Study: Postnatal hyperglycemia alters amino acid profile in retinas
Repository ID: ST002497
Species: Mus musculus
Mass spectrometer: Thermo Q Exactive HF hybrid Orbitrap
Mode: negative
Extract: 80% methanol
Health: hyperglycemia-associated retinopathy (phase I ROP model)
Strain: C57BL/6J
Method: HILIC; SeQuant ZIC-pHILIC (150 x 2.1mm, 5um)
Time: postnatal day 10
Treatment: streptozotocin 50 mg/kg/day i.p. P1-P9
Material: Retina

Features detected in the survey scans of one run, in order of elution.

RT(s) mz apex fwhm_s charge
202 135.044 1.7e5 28 -
202 226.271 8.5e4 16 -
202 222.854 7.5e4 21 -
202 174.943 6.3e4 16 -
203 112.655 1.7e5 16 -
203 113.315 1.6e5 14 -
203 279.347 9.7e4 8 -
203 187.000 8.3e4 9 -
203 100.564 7.3e4 13 -
203 157.132 7.2e4 16 -
205 222.857 1.8e5 11 -
205 80.011 1.3e5 29 -
205 176.989 1.1e5 16 -
205 115.444 1.0e5 14 -
205 88.387 9.7e4 8 -
205 461.775 8.0e4 11 -
205 133.888 6.8e4 9 -
205 69.836 6.0e4 16 -
205 294.903 5.8e4 45 -
205 175.026 5.2e4 18 -
205 78.294 4.2e4 14 -
205 78.264 3.5e4 16 -
206 353.547 7.3e4 17 -
207 905.079 8.6e4 9 -
207 215.009 7.0e4 52 -
207 100.565 6.3e4 7 -
207 206.046 5.6e4 60 -
210 134.006 5.6e4 18 -
210 198.953 4.5e4 41 -
211 228.931 1.6e5 72 -
211 144.974 1.5e5 225 -
211 166.956 1.3e5 54 -
211 169.097 1.1e5 51 -
211 151.004 6.7e4 11 -
211 171.011 5.3e4 12 -
211 225.160 4.6e4 18 -
211 312.011 3.1e4 17 -
212 145.982 4.7e4 9 -
212 166.058 4.5e4 13 -
212 174.055 3.9e4 12 -
214 124.050 1.9e5 5 -
214 177.077 1.8e5 5 -
214 149.046 1.6e5 8 -
214 175.061 1.6e5 5 -
214 95.024 1.5e5 8 -
214 68.013 1.5e5 8 -
214 189.077 1.5e5 6 -
214 111.055 1.4e5 13 -
214 97.040 1.4e5 5 -
214 162.066 1.3e5 5 -
214 90.009 1.3e5 5 -
214 172.062 1.3e5 5 -
214 190.072 1.2e5 6 -
214 161.046 1.2e5 4 -
214 216.088 1.1e5 4 -
214 84.019 1.1e5 4 -
214 202.073 1.0e5 8 -
214 213.089 1.0e5 17 -
214 144.056 9.5e4 8 -
214 158.046 8.9e4 4 -
214 204.088 8.7e4 8 -
214 161.082 8.6e4 8 -
214 96.056 8.4e4 4 -
214 200.093 8.2e4 4 -
214 160.062 8.1e4 11 -
214 135.066 8.0e4 4 -
214 116.024 7.0e4 5 -
214 108.055 7.0e4 13 -
214 86.024 6.8e4 118 -
214 160.050 6.7e4 4 -
214 164.082 6.3e4 4 -
214 174.077 6.0e4 16 -
214 191.093 5.7e4 46 -
214 214.073 5.7e4 5 -
214 173.046 5.3e4 8 -
214 228.088 4.8e4 17 -
214 148.062 4.6e4 23 -
214 93.008 4.4e4 7 -
214 203.092 3.8e4 19 -
214 176.082 3.6e4 7 -
214 230.104 3.6e4 24 -
214 229.084 3.6e4 16 -
214 110.043 3.1e4 16 -
214 461.768 2.6e4 5 -
214 248.973 2.6e4 30 -
215 151.997 4.3e4 10 -
215 180.033 4.1e4 7 -
215 178.053 3.1e4 16 -
215 100.039 2.7e4 188 -
215 94.992 2.0e4 7 -
215 216.080 1.8e4 12 -
216 160.043 1.2e5 41 -
216 179.010 5.0e4 13 -
216 234.077 4.6e4 31 -
216 242.006 2.7e4 9 -
218 257.115 1.9e4 13 -
219 129.091 3.7e4 72 -
219 320.895 2.2e4 44 -
219 235.953 2.1e4 36 -
221 220.064 4.9e4 45 -
221 91.037 1.9e4 8 -
222 184.967 5.8e4 52 -
222 225.089 5.2e4 13 -
222 106.060 5.1e4 11 -
222 166.977 2.6e4 11 -
222 105.996 2.0e4 9 -
223 112.962 1.4e5 7 -
223 113.005 8.3e4 7 -
223 334.896 3.4e4 31 -
223 158.081 2.4e4 79 -
223 188.093 1.9e4 33 -
224 250.036 3.8e4 61 -
227 93.018 4.9e4 124 -
229 172.990 1.7e5 12 1
233 122.966 1.1e5 130 -
234 209.045 1.8e4 46 -
235 359.078 1.9e4 25 -
237 188.985 6.9e4 10 -
238 98.024 7.9e4 30 -
238 161.082 5.3e4 42 -
238 106.060 4.9e4 8 -
240 152.038 5.5e4 25 -
240 106.021 5.4e4 8 -
240 112.963 3.9e4 11 -
240 203.093 2.4e4 15 -
241 107.055 2.0e4 18 -
244 107.933 8.8e4 25 -
244 296.082 8.4e4 30 1
244 194.868 6.1e4 16 -
244 106.020 5.5e4 20 -
244 127.050 4.9e4 51 -
244 98.948 3.3e4 10 -
244 131.020 2.3e4 34 -
244 276.931 1.8e4 104 -
245 123.901 1.6e5 35 -
245 196.866 5.3e4 16 -
245 154.997 4.2e4 17 -
245 132.867 3.6e4 110 -
245 205.832 3.3e4 16 -
245 203.834 3.2e4 18 -
245 214.832 2.6e4 21 -
245 212.834 2.5e4 23 -
247 106.059 5.9e4 28 -
247 150.030 2.1e4 103 -
253 134.071 6.9e4 116 -
253 146.071 6.5e4 32 -
253 203.093 2.7e4 15 -
255 130.040 1.7e5 42 -
255 157.051 1.7e5 41 -
255 171.067 1.6e5 41 -
255 187.062 5.4e4 22 -
255 185.082 3.4e4 40 -
255 156.056 2.6e4 81 -
255 166.061 2.5e4 91 -
255 155.035 2.1e4 11 -
255 169.051 2.1e4 48 -
255 89.013 2.0e4 25 -
259 162.902 1.0e5 12 -
259 103.998 9.5e4 415 -
259 164.899 5.3e4 12 -
259 432.144 4.9e4 20 1
259 284.267 2.0e4 126 -
259 206.949 2.0e4 17 -
260 149.027 9.2e4 29 -
260 275.104 2.5e4 38 -
260 347.047 1.9e4 25 -
262 106.021 4.2e4 9 -
262 112.963 3.5e4 8 -
262 121.016 2.8e4 7 -
262 134.864 2.2e4 34 -
262 185.082 2.0e4 7 -
262 203.093 1.9e4 8 -
263 121.064 3.6e4 13 -
263 161.082 3.5e4 7 -
263 113.007 2.4e4 24 -
266 325.065 6.6e4 21 1
266 285.073 3.9e4 25 -
266 279.056 2.6e4 22 -
266 205.035 2.1e4 22 -
267 263.065 1.1e5 24 1
267 277.059 6.6e4 26 -
267 483.173 4.7e4 20 1
267 303.057 4.6e4 25 -
267 416.113 3.0e4 26 -
267 122.036 2.1e4 20 -
269 121.063 3.8e4 13 -
269 161.046 3.4e4 8 -
269 183.067 2.7e4 54 -
269 173.046 2.7e4 21 -
269 107.055 1.8e4 38 -
271 106.060 5.1e4 14 -
271 106.021 4.4e4 5 -
276 388.119 2.1e4 21 -
277 147.030 2.5e4 11 -
277 126.055 2.3e4 55 -
278 157.051 1.7e5 52 -
278 118.040 1.4e5 54 -
278 105.045 1.4e5 116 -
278 173.082 1.0e5 108 1
278 106.020 6.5e4 16 -
